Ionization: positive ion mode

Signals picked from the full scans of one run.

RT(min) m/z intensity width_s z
8.19 100.017 4.1e0 4 -
8.19 303.885 1.5e1 4 -
8.20 171.995 1.8e1 8 -
8.20 102.029 7.1e0 6 -
8.21 158.001 1.8e1 5 -
8.21 199.988 1.1e1 5 -
8.21 112.952 1.0e1 5 -
8.21 176.969 6.1e0 5 -
8.21 110.967 3.0e0 5 -
8.22 115.968 2.1e1 4 -
8.22 153.982 1.1e1 7 -
8.22 102.127 3.0e0 3 -
8.23 111.985 2.5e1 6 -
8.23 100.508 2.3e1 28 1
8.23 149.021 8.1e0 4 -
8.24 102.127 3.0e0 3 -
8.25 182.976 1.8e1 5 -
8.25 100.011 8.6e0 6 -
8.25 113.018 8.1e0 4 -
8.26 228.200 3.5e1 7 -
8.26 112.517 1.2e1 3 -
8.27 193.158 8.8e0 6 -
8.27 155.987 5.1e0 6 -
8.27 109.020 3.0e0 3 -
8.29 114.018 4.1e0 4 -
8.30 303.886 1.2e1 4 -
8.30 147.969 5.1e0 5 -
8.30 208.947 8.1e0 3 -
8.30 116.970 4.7e0 3 -
8.31 155.979 4.1e0 8 -
8.32 165.983 1.0e1 9 -
8.32 131.978 4.6e0 4 -
8.33 250.181 8.1e0 4 -
8.34 139.988 2.2e1 3 -
8.34 126.970 5.1e0 4 -
8.35 156.969 1.6e1 8 -
8.35 236.937 8.0e0 4 -
8.35 245.861 4.1e0 4 -
8.35 111.519 1.6e1 4 -
8.35 113.013 7.1e0 5 -
8.35 129.957 5.1e0 5 -
8.36 115.963 2.2e1 5 -
8.36 182.977 1.9e1 3 -
8.36 165.989 7.5e0 3 -
8.36 102.009 5.1e0 4 -
8.37 143.960 1.9e1 18 -
8.37 130.008 1.2e1 5 -
8.37 102.033 4.1e0 5 -
8.38 565.288 5.1e0 4 -
8.39 140.998 1.3e1 7 -
8.39 147.961 8.1e0 4 -
8.39 109.524 5.1e0 4 -
8.39 114.021 4.1e0 4 -
8.41 547.291 6.1e0 5 -
8.43 140.962 1.1e1 2 -
8.43 176.966 6.1e0 4 -
8.43 100.959 5.1e0 6 -
8.44 127.966 5.1e0 4 -
8.45 391.273 4.1e0 5 -
8.46 114.970 1.3e1 5 -
8.46 115.967 2.0e1 5 -
8.47 171.996 2.0e1 6 -
8.48 145.942 1.8e1 3 -
8.48 101.065 3.0e0 5 -
8.49 154.992 2.3e1 8 -
8.49 158.002 2.2e1 4 -
8.50 140.967 5.1e0 6 -
8.50 242.875 4.1e0 2 -
8.50 102.094 4.1e0 4 -
8.52 115.963 2.3e1 6 -
8.52 126.960 8.1e0 5 -
8.52 110.528 3.0e0 4 -
8.52 102.014 7.4e0 7 -
8.53 157.999 1.5e1 4 -
8.55 130.013 1.1e1 5 -
8.56 184.983 2.4e1 5 -
8.56 114.971 1.5e1 5 -
8.57 131.971 9.1e0 6 -
8.57 100.012 7.9e0 5 -
8.57 111.521 1.5e1 13 -
8.57 156.968 1.4e1 6 -
8.58 159.964 1.4e1 3 -
8.58 102.034 6.1e0 6 -
8.58 223.070 5.1e0 5 -
8.59 184.987 2.4e1 5 -
8.59 112.958 1.8e1 4 -
8.60 139.986 2.6e1 6 -
8.60 159.964 1.4e1 3 -
8.61 165.984 6.1e0 3 -
8.61 208.955 6.1e0 5 -
8.63 154.988 2.0e1 3 -
8.63 102.014 6.1e0 6 -
8.63 114.069 4.1e0 4 -
8.63 241.884 2.1e1 2 -
8.63 143.962 1.6e1 3 -
8.65 117.939 8.1e0 3 -
8.66 114.969 1.2e1 4 -
8.67 111.980 1.9e1 6 -
8.67 153.979 1.0e1 6 -
8.68 110.519 7.1e0 5 -
